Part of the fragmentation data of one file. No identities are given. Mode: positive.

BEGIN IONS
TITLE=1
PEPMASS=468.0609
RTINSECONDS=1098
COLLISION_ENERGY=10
139.075 36
157.086 25
239.165 22
385.022 30
427.034 120
445.045 999
463.055 647
468.061 108
END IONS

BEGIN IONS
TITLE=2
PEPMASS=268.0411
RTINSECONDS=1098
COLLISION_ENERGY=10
226.019 110
226.875 27
240.046 846
244.885 292
245.069 34
262.895 34
268.041 999
END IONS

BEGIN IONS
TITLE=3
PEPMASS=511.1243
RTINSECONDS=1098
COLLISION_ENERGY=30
250.045 32
275.059 197
279.091 113
293.070 186
294.030 107
297.101 43
308.046 206
312.041 28
317.070 999
335.081 201
335.117 104
336.041 254
354.052 58
360.042 31
391.071 22
433.082 37
END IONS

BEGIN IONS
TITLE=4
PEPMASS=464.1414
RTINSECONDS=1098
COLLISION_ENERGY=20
235.169 59
253.180 35
288.124 21
423.115 77
441.125 999
459.136 490
464.143 31
END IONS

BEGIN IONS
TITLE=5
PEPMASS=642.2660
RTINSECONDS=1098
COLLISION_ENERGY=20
341.150 305
466.234 999
517.182 138
642.266 94
END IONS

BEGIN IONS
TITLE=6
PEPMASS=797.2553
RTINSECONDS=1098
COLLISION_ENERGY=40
247.064 40
275.060 336
293.070 301
317.070 999
335.081 201
347.081 27
433.081 24
END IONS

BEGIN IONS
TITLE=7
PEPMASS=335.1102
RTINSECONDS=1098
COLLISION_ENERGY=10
149.023 12
274.949 7
275.125 9
293.898 9
335.110 999
END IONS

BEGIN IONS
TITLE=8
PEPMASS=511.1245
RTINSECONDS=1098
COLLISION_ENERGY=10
317.070 76
391.070 524
425.082 49
433.081 167
451.091 980
469.101 34
470.063 999
488.075 69
END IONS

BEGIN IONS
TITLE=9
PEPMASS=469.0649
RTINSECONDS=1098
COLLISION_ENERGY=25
248.035 327
249.042 901
263.021 92
267.053 470
277.037 98
293.032 190
293.105 21
293.137 119
293.173 156
307.048 672
311.043 78
311.116 20
315.054 21
325.058 157
331.047 31
335.043 999
336.050 126
353.053 201
359.043 304
377.054 170
451.055 25
469.065 27
END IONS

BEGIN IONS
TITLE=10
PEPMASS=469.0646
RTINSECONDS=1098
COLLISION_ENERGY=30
203.037 38
219.031 21
229.027 81
239.021 73
248.035 618
249.042 999
259.026 87
263.022 83
265.038 67
267.053 488
277.037 76
277.051 22
293.032 111
293.137 46
293.173 152
305.048 22
307.048 626
311.043 29
325.059 141
335.043 314
336.051 99
353.054 52
359.044 114
377.054 107
END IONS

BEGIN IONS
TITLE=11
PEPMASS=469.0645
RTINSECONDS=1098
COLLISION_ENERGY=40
193.016 143
195.031 77
203.037 143
219.031 220
221.047 93
229.027 348
231.043 73
239.021 111
247.027 113
248.034 776
249.042 999
259.026 133
263.021 75
263.037 75
265.038 124
266.045 54
267.052 500
277.036 63
293.172 62
305.032 21
307.048 129
325.059 24
END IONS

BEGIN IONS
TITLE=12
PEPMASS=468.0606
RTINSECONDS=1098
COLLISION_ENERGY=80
56.965 999
67.054 44
84.960 471
97.967 43
98.975 247
102.970 120
110.975 138
115.978 45
116.986 237
117.070 48
118.073 34
120.981 69
126.970 101
128.986 250
134.996 94
144.981 368
146.997 150
162.991 305
243.033 91
269.012 59
287.022 133
305.034 41
END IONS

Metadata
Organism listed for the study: Homo sapiens
Title: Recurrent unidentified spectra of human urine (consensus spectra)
